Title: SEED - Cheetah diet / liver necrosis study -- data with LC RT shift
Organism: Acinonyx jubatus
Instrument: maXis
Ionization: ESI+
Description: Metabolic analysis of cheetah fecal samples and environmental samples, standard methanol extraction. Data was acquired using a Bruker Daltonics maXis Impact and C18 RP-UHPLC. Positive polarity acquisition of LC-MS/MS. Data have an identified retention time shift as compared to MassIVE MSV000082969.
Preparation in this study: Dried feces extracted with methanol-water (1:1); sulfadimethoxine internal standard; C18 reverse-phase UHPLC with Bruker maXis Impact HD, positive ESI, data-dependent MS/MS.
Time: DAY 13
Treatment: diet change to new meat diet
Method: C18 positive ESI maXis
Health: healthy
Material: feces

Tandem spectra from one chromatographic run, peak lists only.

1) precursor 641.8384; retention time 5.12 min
180.1018 = 999; 308.1141 = 807;
217.1203 = 519; 303.1706 = 416;
398.2083 = 337; 498.2212 = 263;
280.1151 = 230; 516.2302 = 197;
456.2117 = 182; 309.1168 = 167;
399.2112 = 164; 393.1633 = 154;
206.0808 = 148; 514.2147 = 142;
181.1045 = 136; 245.1315 = 132;
507.2225 = 128; 301.1564 = 122;
373.1209 = 113; 124.0714 = 107;
374.1274 = 107; 148.0762 = 105;
293.1511 = 100; 208.0982 = 94;
517.2537 = 93; 457.2191 = 89;
333.1345 = 88; 290.1032 = 82

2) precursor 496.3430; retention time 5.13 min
496.3414 = 999; 212.1286 = 945;
213.1309 = 136; 494.3253 = 39;
138.0907 = 36; 170.0919 = 34;
210.1113 = 29; 477.3438 = 21;
241.1303 = 21; 447.2355 = 20

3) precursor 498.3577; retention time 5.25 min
498.3572 = 999; 212.1282 = 725;
213.1327 = 121; 496.3390 = 31;
398.3274 = 15

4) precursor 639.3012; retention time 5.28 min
431.1809 = 999; 429.1655 = 882;
301.1540 = 872; 516.2355 = 405;
329.1514 = 247; 430.1703 = 239;
432.1849 = 225; 413.1728 = 204;
401.1753 = 195; 639.3055 = 183;
302.1609 = 179; 517.2402 = 143;
223.1093 = 131; 289.1556 = 95;
371.1611 = 92; 273.1560 = 81;
257.1273 = 80; 209.1273 = 77;
414.1740 = 72; 328.1452 = 71;
498.2222 = 68; 621.2961 = 61;
180.1006 = 59; 271.1436 = 59;
372.1612 = 57; 339.1626 = 56;
333.1382 = 55; 433.1947 = 55

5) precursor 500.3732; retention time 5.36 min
500.3707 = 999; 212.1276 = 996;
498.3622 = 233; 213.1295 = 136;
173.1309 = 129; 210.1112 = 107;
109.1015 = 79; 201.1675 = 73;
464.2815 = 68; 161.1335 = 64;
440.3546 = 63; 148.0598 = 57;
121.1027 = 54; 243.1708 = 54;
451.2480 = 54

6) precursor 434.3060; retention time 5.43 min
434.3054 = 999; 404.2599 = 153;
405.2630 = 49; 419.2790 = 38;
432.2918 = 19; 420.2894 = 17;
147.1159 = 12; 150.0912 = 11;
161.1335 = 11; 201.1614 = 8;
158.0824 = 7; 173.1339 = 7;
229.1628 = 7; 95.0869 = 6;
211.1383 = 6; 431.2777 = 6;
355.2614 = 6; 283.1156 = 6;
107.0850 = 6; 329.1221 = 6;
173.0996 = 6; 391.2395 = 5;
423.2031 = 5

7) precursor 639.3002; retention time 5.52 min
301.1552 = 999; 302.1591 = 375;
431.1802 = 372; 413.1667 = 149;
432.1825 = 114; 271.1380 = 78;
371.1588 = 72; 303.1642 = 63;
503.2648 = 57; 229.1335 = 52;
148.0767 = 51; 414.1791 = 49;
166.0850 = 48; 498.1830 = 45;
603.2661 = 41; 331.1168 = 40;
243.1475 = 40; 603.0239 = 39;
487.2931 = 38

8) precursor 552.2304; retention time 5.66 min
413.2367 = 999; 511.2036 = 911;
493.1925 = 866; 395.2253 = 800;
529.2125 = 567; 431.2465 = 367;
512.2085 = 269; 494.1964 = 225;
414.2417 = 205; 396.2284 = 185;
530.2153 = 183; 547.2253 = 119;
513.2044 = 94; 432.2517 = 84;
531.2261 = 64; 495.1954 = 52;
163.1490 = 50; 415.2346 = 44;
154.9331 = 43; 175.1479 = 42;
149.1337 = 41; 135.1166 = 41;
449.2570 = 41; 161.1347 = 37;
550.3903 = 37; 433.2611 = 36;
411.2228 = 34; 201.1623 = 33

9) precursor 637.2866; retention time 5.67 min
301.1537 = 999; 637.2864 = 419;
429.1657 = 330; 431.1849 = 248;
302.1537 = 246; 303.1358 = 133;
516.2341 = 125; 413.1699 = 85;
329.1527 = 83; 430.1635 = 82;
357.2841 = 81; 288.1433 = 80;
231.1170 = 71; 257.1270 = 69;
319.1274 = 60; 432.1844 = 54;
285.1271 = 53; 275.1461 = 52;
303.1700 = 48; 573.1735 = 48;
401.1717 = 47; 335.1561 = 43;
397.2694 = 43; 371.1628 = 42;
551.1855 = 42; 124.0755 = 39;
519.2542 = 38; 192.1018 = 37

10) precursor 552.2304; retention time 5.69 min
413.2372 = 999; 511.2044 = 839;
395.2275 = 800; 493.1933 = 767;
529.2136 = 675; 431.2491 = 362;
512.2087 = 338; 530.2167 = 309;
180.1025 = 270; 414.2409 = 229;
494.1949 = 227; 396.2310 = 172;
547.2246 = 162; 432.2492 = 119;
365.1423 = 113; 303.1726 = 104;
531.2162 = 85; 357.2772 = 84;
329.1195 = 79; 347.1290 = 79;
513.2044 = 78; 449.2588 = 74;
495.1968 = 71; 548.2249 = 62;
397.2665 = 41; 445.0947 = 35;
147.1173 = 34; 175.1494 = 34

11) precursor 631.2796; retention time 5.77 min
631.2791 = 999; 347.1286 = 782;
365.1390 = 575; 329.1169 = 457;
508.2129 = 315; 506.1945 = 172;
452.1865 = 149; 348.1327 = 119;
180.1002 = 106; 366.1413 = 102;
509.2158 = 92; 507.1990 = 86;
377.1383 = 85; 341.1155 = 83;
330.1164 = 74; 359.1329 = 74;
301.1557 = 49; 303.1703 = 48;
587.2903 = 44; 401.1388 = 40;
335.1310 = 36; 304.1758 = 31;
526.2162 = 31; 400.1274 = 30;
524.2050 = 29; 462.2179 = 27;
382.1257 = 26; 240.0529 = 25

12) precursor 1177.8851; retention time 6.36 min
357.2797 = 999; 358.2830 = 280;
375.2900 = 191; 785.5930 = 147;
786.5964 = 83; 339.2692 = 63;
376.2932 = 50; 359.2857 = 34;
767.5821 = 30; 787.6000 = 23;
393.3005 = 22

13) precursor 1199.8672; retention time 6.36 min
415.2827 = 999; 416.2863 = 258;
807.5743 = 170; 433.2936 = 126;
413.2669 = 124; 808.5775 = 86;
417.2892 = 41; 414.2704 = 35;
434.2970 = 34; 809.5804 = 26

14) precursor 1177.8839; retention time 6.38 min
357.2795 = 999; 358.2828 = 270;
375.2897 = 170; 785.5921 = 118;
339.2691 = 62; 786.5957 = 61;
376.2932 = 45; 373.2742 = 37;
359.2859 = 34; 355.2641 = 26;
767.5808 = 24

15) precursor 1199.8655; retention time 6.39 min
415.2819 = 999; 413.2665 = 736;
416.2859 = 265; 414.2697 = 214;
807.5736 = 155; 433.2928 = 128;
808.5773 = 86; 417.2899 = 40;
434.2966 = 32; 809.5806 = 25;
805.5560 = 23

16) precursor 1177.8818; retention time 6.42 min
357.2793 = 999; 358.2830 = 279;
375.2897 = 128; 373.2749 = 127;
355.2640 = 111; 785.5896 = 73;
339.2688 = 65; 374.2777 = 43;
356.2679 = 41; 359.2858 = 40;
783.5717 = 39; 786.5947 = 37;
376.2930 = 36; 784.5842 = 34

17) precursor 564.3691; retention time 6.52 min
564.3691 = 999; 114.0545 = 66;
518.3748 = 59; 520.3865 = 31;
463.1386 = 22; 547.3716 = 22

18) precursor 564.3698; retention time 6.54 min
564.3691 = 999; 518.3663 = 81;
519.3656 = 76; 114.0542 = 71;
115.0557 = 46

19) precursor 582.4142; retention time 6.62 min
582.4152 = 999; 536.4080 = 132;
537.4138 = 65; 473.2966 = 53;
580.4076 = 51; 455.2791 = 44;
515.3163 = 42; 512.3416 = 40;
491.3083 = 39; 564.4116 = 38;
561.2954 = 33; 559.2991 = 32;
142.9378 = 30; 509.3153 = 30;
568.3632 = 29; 579.2886 = 29

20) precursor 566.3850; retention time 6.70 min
566.3834 = 999; 520.3754 = 100;
522.4014 = 51; 521.3847 = 48;
121.1033 = 45; 548.3735 = 39;
563.3544 = 34; 188.0935 = 30

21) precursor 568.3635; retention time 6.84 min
568.3646 = 999; 494.3277 = 890;
495.3293 = 316; 507.2956 = 88;
496.3313 = 67; 489.2880 = 53;
471.2775 = 37; 194.1230 = 32;
309.2188 = 27; 184.0978 = 25;
449.3405 = 25; 472.2903 = 23;
508.3065 = 19; 522.3488 = 19;
110.0713 = 18

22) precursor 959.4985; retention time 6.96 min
959.4974 = 999

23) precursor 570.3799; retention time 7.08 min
570.3790 = 999; 496.3424 = 908;
497.3459 = 349; 501.3541 = 50;
498.3401 = 46; 524.3784 = 38;
311.2359 = 29; 475.2782 = 24;
499.3482 = 24; 241.1549 = 21;
184.0978 = 20; 487.2695 = 20;
185.1330 = 19; 507.3100 = 18

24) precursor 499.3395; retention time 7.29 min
451.2727 = 999; 499.3395 = 711;
415.2523 = 658; 433.2602 = 622;
397.2429 = 340; 416.2552 = 102;
452.2736 = 99; 434.2618 = 89;
497.3560 = 87; 136.9203 = 71;
395.3212 = 41

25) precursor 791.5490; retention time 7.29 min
451.2745 = 999; 433.2636 = 641;
791.5460 = 500; 415.2535 = 459;
452.2782 = 267; 434.2649 = 199;
397.2403 = 80; 416.2563 = 77;
417.2599 = 63; 453.2708 = 60;
301.1533 = 49

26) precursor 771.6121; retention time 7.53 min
453.3354 = 999; 311.2382 = 442;
454.3378 = 369; 435.3244 = 134;
283.2650 = 121; 265.2566 = 97;
313.2517 = 95; 455.3454 = 94;
312.2422 = 93; 125.0970 = 82;
407.3287 = 79; 243.1770 = 75;
473.2614 = 64; 151.1131 = 59;
245.1883 = 59; 257.1951 = 56;
271.2041 = 56; 316.2348 = 53;
453.2551 = 44; 231.1731 = 44;
203.1818 = 43; 95.0844 = 42;
147.1167 = 41; 436.3293 = 40;
297.2293 = 40; 293.2201 = 39;
516.3121 = 37

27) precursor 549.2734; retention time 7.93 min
513.2958 = 999; 514.2987 = 510;
515.3046 = 130; 543.3007 = 120;
491.3144 = 91; 82.9441 = 58

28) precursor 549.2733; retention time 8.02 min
513.2955 = 999; 514.2980 = 310;
515.3079 = 141; 491.3093 = 86;
543.2979 = 55; 492.3181 = 42;
493.3299 = 39; 516.3116 = 27;
545.3182 = 26

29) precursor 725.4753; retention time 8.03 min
491.3149 = 999; 492.3184 = 322;
493.3252 = 123; 513.2955 = 28;
494.3257 = 25

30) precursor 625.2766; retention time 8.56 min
622.0283 = 999; 623.0322 = 258;
540.0060 = 134; 477.9879 = 52;
558.0166 = 43; 393.9723 = 34;
475.9950 = 32; 455.9886 = 32;
485.3628 = 27; 541.0085 = 26;
413.9765 = 22

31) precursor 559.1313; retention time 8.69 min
559.1321 = 999; 225.0454 = 54;
355.0720 = 40; 373.1067 = 40;
301.0585 = 39; 281.0513 = 33;
357.0666 = 30; 91.0572 = 27;
224.0659 = 26; 227.0432 = 26;
268.9984 = 25; 223.0616 = 22

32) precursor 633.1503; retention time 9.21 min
633.1496 = 999; 357.0680 = 121;
355.0692 = 91; 223.0640 = 48;
224.0632 = 43; 300.0641 = 41;
356.0687 = 41; 225.0464 = 35;
299.0667 = 34; 301.0594 = 33;
361.0300 = 32; 287.0109 = 31;
268.9991 = 26; 373.0985 = 25;
285.0100 = 23; 283.0502 = 21;
360.0281 = 18; 288.0080 = 18;
227.0373 = 17; 267.9930 = 15;
358.0663 = 15; 226.0458 = 15;
207.0341 = 14; 631.4363 = 13;
448.1081 = 13

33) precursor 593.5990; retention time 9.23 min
310.3107 = 999; 327.3367 = 257;
355.0711 = 229; 309.3257 = 223;
311.3163 = 144; 149.0455 = 101;
286.0114 = 98; 285.0091 = 76;
239.0899 = 68; 221.0860 = 64;
328.3346 = 59; 284.8142 = 57;
300.0653 = 52; 344.9792 = 52;
267.0031 = 49; 73.0497 = 48

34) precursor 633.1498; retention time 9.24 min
633.1529 = 999; 357.0707 = 106;
355.0714 = 88; 225.0617 = 68;
223.0664 = 66; 285.0149 = 59;
287.0050 = 44; 225.0424 = 41;
358.0704 = 40; 281.0487 = 40;
356.0742 = 38; 361.0244 = 38;
360.0254 = 35; 299.0562 = 33;
371.1166 = 30; 301.0560 = 25;
224.0636 = 22; 268.9986 = 22;
227.0407 = 21

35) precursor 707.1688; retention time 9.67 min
707.1681 = 999; 355.0666 = 82;
361.0202 = 61; 284.8138 = 50;
357.0836 = 48; 299.0613 = 44;
356.0877 = 38; 223.0661 = 37;
360.0272 = 34; 282.0512 = 33;
359.0282 = 31; 225.0559 = 31

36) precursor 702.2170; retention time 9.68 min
355.0701 = 999; 359.0283 = 451;
223.0638 = 447; 356.0689 = 400;
299.0616 = 312; 371.1032 = 266;
281.0494 = 191; 297.0822 = 169;
372.1004 = 167; 360.0307 = 166;
225.0468 = 150; 357.0712 = 141;
341.0139 = 138; 429.0898 = 125;
266.9984 = 117; 342.0244 = 105;
285.0107 = 104; 343.0111 = 100;
430.0884 = 85; 149.0447 = 79;
224.0656 = 79; 207.0311 = 74;
282.0526 = 70; 445.1067 = 69;
373.0965 = 65; 446.1241 = 63;
73.0479 = 62; 431.0845 = 61

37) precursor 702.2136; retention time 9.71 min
355.0696 = 999; 223.0629 = 561;
359.0271 = 471; 299.0632 = 391;
356.0706 = 352; 371.1006 = 267;
285.0110 = 264; 429.0893 = 237;
341.0202 = 206; 281.0494 = 189;
357.0667 = 175; 267.0024 = 165;
360.0266 = 143; 372.1005 = 127;
300.0648 = 101; 224.0646 = 99;
286.0090 = 98; 431.0868 = 97;
225.0468 = 86; 297.0826 = 86;
361.0299 = 86; 73.0454 = 85;
147.0670 = 73; 282.0540 = 70;
207.0340 = 70; 301.0588 = 62;
430.0929 = 62; 342.0202 = 58

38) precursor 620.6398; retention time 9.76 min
540.0067 = 999; 477.9903 = 377;
558.0164 = 289; 475.9933 = 209;
455.9871 = 186; 393.9704 = 177;
541.0115 = 127; 415.9735 = 107;
413.9785 = 102; 331.9560 = 90;
351.9590 = 79; 125.9921 = 54;
289.9432 = 54; 457.9825 = 51;
395.9626 = 51; 478.9920 = 46;
333.9511 = 43; 416.9635 = 41;
269.9380 = 34; 311.9466 = 34;
186.9640 = 32; 391.9722 = 31;
353.9605 = 31; 309.9510 = 29;
496.0015 = 27; 476.9906 = 27;
494.0060 = 26; 352.9428 = 26

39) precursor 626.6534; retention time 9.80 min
623.0340 = 999; 624.0345 = 573;
541.0095 = 165; 625.0294 = 110;
190.9014 = 83; 622.9733 = 78;
478.9850 = 75; 477.9876 = 58;
543.0126 = 54; 542.0026 = 52;
622.0355 = 46; 540.0080 = 37;
254.9273 = 37; 289.9430 = 34;
292.9347 = 34; 243.9431 = 33;
291.9350 = 33; 394.9642 = 32;
457.9925 = 32; 351.9570 = 31

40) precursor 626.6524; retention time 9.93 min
623.0308 = 999; 624.0324 = 604;
541.0136 = 162; 190.9026 = 108;
542.0115 = 100; 559.0214 = 74;
478.9888 = 69; 393.9688 = 67;
625.0275 = 61; 540.0203 = 56;
287.9480 = 53; 394.9722 = 50;
622.0365 = 47; 560.0275 = 43;
456.9938 = 31; 477.9915 = 29

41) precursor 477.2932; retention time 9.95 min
253.0429 = 999; 309.1061 = 651;
365.1681 = 378; 254.0445 = 143;
251.0468 = 116; 366.1715 = 116;
147.1188 = 77; 310.1112 = 75;
91.0536 = 68; 461.2618 = 68;
177.0107 = 65; 327.1177 = 60;
363.1767 = 50; 153.0043 = 49;
421.2332 = 43; 307.1098 = 34;
137.0097 = 31; 293.0649 = 31;
422.2353 = 31

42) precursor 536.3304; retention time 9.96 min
282.2790 = 999; 365.1680 = 916;
309.1063 = 777; 253.0430 = 555;
499.2771 = 275; 283.2840 = 217;
366.1717 = 216; 310.1097 = 205;
299.3062 = 166; 281.2967 = 163;
421.2325 = 124; 254.0478 = 96;
271.0541 = 78; 300.3107 = 72;
363.7891 = 60; 327.1171 = 58;
383.1811 = 58; 422.2365 = 57;
408.7867 = 55; 147.1167 = 44;
381.8092 = 44; 453.7863 = 39;
336.8034 = 38; 497.2850 = 36;
318.7923 = 36; 328.1199 = 32;
307.1058 = 30; 319.7943 = 29

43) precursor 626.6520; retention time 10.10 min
623.0330 = 999; 624.0317 = 740;
541.0046 = 122; 625.0408 = 82;
622.0278 = 71; 559.0186 = 61;
542.0126 = 46; 331.9552 = 43;
269.9384 = 39; 414.9815 = 38;
540.0087 = 37; 478.9964 = 35;
478.0038 = 31; 190.9088 = 30;
458.9923 = 28; 285.0051 = 27;
291.9455 = 27; 413.9749 = 26;
290.9287 = 25; 456.9886 = 24

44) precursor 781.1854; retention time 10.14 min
781.1868 = 999; 355.0717 = 218;
357.0697 = 106; 299.0621 = 93;
300.0625 = 85; 356.0708 = 83;
373.0950 = 71; 223.0626 = 57;
225.0455 = 48; 359.0305 = 47;
371.1019 = 45; 287.0073 = 42;
431.0863 = 40; 281.0528 = 37;
429.0908 = 36; 372.0980 = 34;
207.0301 = 33; 343.0098 = 32;
358.0649 = 32; 301.0627 = 32;
361.0245 = 30; 285.0111 = 28;
430.0907 = 28; 341.0195 = 27;
342.0203 = 24; 360.0263 = 23;
149.0444 = 19; 297.0797 = 17

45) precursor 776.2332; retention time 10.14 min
355.0699 = 999; 299.0616 = 323;
223.0639 = 319; 356.0717 = 312;
359.0308 = 293; 371.1023 = 280;
285.0096 = 214; 429.0898 = 212;
281.0518 = 212; 357.0687 = 164;
341.0180 = 134; 372.1031 = 127;
430.0889 = 115; 445.1209 = 95;
225.0436 = 93; 301.0611 = 90;
297.0818 = 90; 267.0008 = 80;
360.0250 = 74; 373.0959 = 70;
300.0645 = 68; 224.0623 = 66;
361.0280 = 66; 431.0902 = 65;
286.0083 = 59; 167.0555 = 58;
73.0494 = 54; 446.1173 = 50

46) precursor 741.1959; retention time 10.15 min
299.0619 = 999; 281.0503 = 571;
149.0451 = 436; 359.0295 = 428;
415.0392 = 391; 239.0942 = 351;
147.0655 = 329; 300.0639 = 274;
341.0164 = 254; 221.0843 = 235;
167.0555 = 201; 355.0698 = 195;
282.0509 = 195; 416.0381 = 192;
360.0281 = 185; 301.0592 = 182;
283.0473 = 168; 225.0443 = 161;
73.0476 = 129; 344.9745 = 122;
356.0701 = 120; 150.0451 = 117;
285.0091 = 114; 429.0868 = 107;
357.0681 = 102; 361.0220 = 99;
326.9670 = 94; 342.0168 = 92

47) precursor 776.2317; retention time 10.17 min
355.0713 = 999; 223.0646 = 363;
299.0623 = 335; 356.0711 = 325;
359.0283 = 306; 371.1017 = 268;
285.0098 = 240; 281.0521 = 220;
429.0862 = 189; 341.0188 = 174;
225.0417 = 138; 357.0687 = 129;
167.0567 = 108; 266.9984 = 105;
372.1029 = 97; 300.0651 = 94;
297.0834 = 93; 149.0441 = 89;
360.0317 = 86; 224.0645 = 82;
415.0328 = 72; 430.0949 = 70;
73.0469 = 67; 207.0338 = 62;
301.0572 = 62; 361.0289 = 62;
282.0525 = 49; 342.0220 = 48

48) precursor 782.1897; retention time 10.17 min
782.1849 = 999; 357.0722 = 202;
299.0652 = 108; 356.0734 = 89;
355.0710 = 83; 433.0898 = 66;
223.0729 = 54; 358.0732 = 51;
361.0260 = 51; 281.0544 = 48;
430.0922 = 46; 372.1038 = 41;
429.0880 = 41; 373.1051 = 32

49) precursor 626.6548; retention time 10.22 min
623.0322 = 999; 624.0346 = 784;
541.0132 = 191; 625.0388 = 97;
559.0189 = 72; 190.9022 = 64;
477.9867 = 49; 540.0070 = 47;
478.9872 = 46; 394.9688 = 41;
622.0364 = 40; 542.0212 = 33;
331.9636 = 31; 477.0049 = 31;
413.9856 = 30; 289.9419 = 30;
560.0167 = 28; 479.9941 = 27;
623.9448 = 27; 456.9827 = 26;
414.9746 = 22; 415.9758 = 21

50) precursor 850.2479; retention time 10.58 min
355.0701 = 999; 356.0711 = 379;
371.1002 = 364; 429.0876 = 255;
299.0616 = 250; 359.0298 = 226;
285.0131 = 163; 341.0177 = 161;
357.0722 = 150; 281.0529 = 142;
223.0629 = 136; 445.1220 = 124;
372.1017 = 117; 431.0851 = 103;
430.0876 = 86; 297.0844 = 79;
373.0969 = 77; 266.9977 = 70;
415.0380 = 60; 360.0327 = 57;
239.0959 = 52; 447.1179 = 50;
225.0452 = 47; 149.0461 = 44;
300.0656 = 42; 301.0602 = 38;
221.0850 = 36; 342.0177 = 36

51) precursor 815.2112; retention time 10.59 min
355.0699 = 999; 299.0607 = 470;
239.0944 = 310; 281.0516 = 289;
356.0710 = 239; 225.0436 = 235;
359.0295 = 194; 357.0672 = 184;
149.0467 = 178; 285.0094 = 170;
415.0407 = 154; 300.0658 = 130;
167.0551 = 129; 147.0661 = 122;
341.0202 = 108; 267.0001 = 101;
301.0596 = 98; 221.0859 = 96;
416.0370 = 96; 282.0503 = 88;
400.9865 = 81; 207.0325 = 73;
222.0840 = 68; 286.0149 = 68;
240.0952 = 60; 418.9979 = 59;
429.0904 = 49; 326.9681 = 48
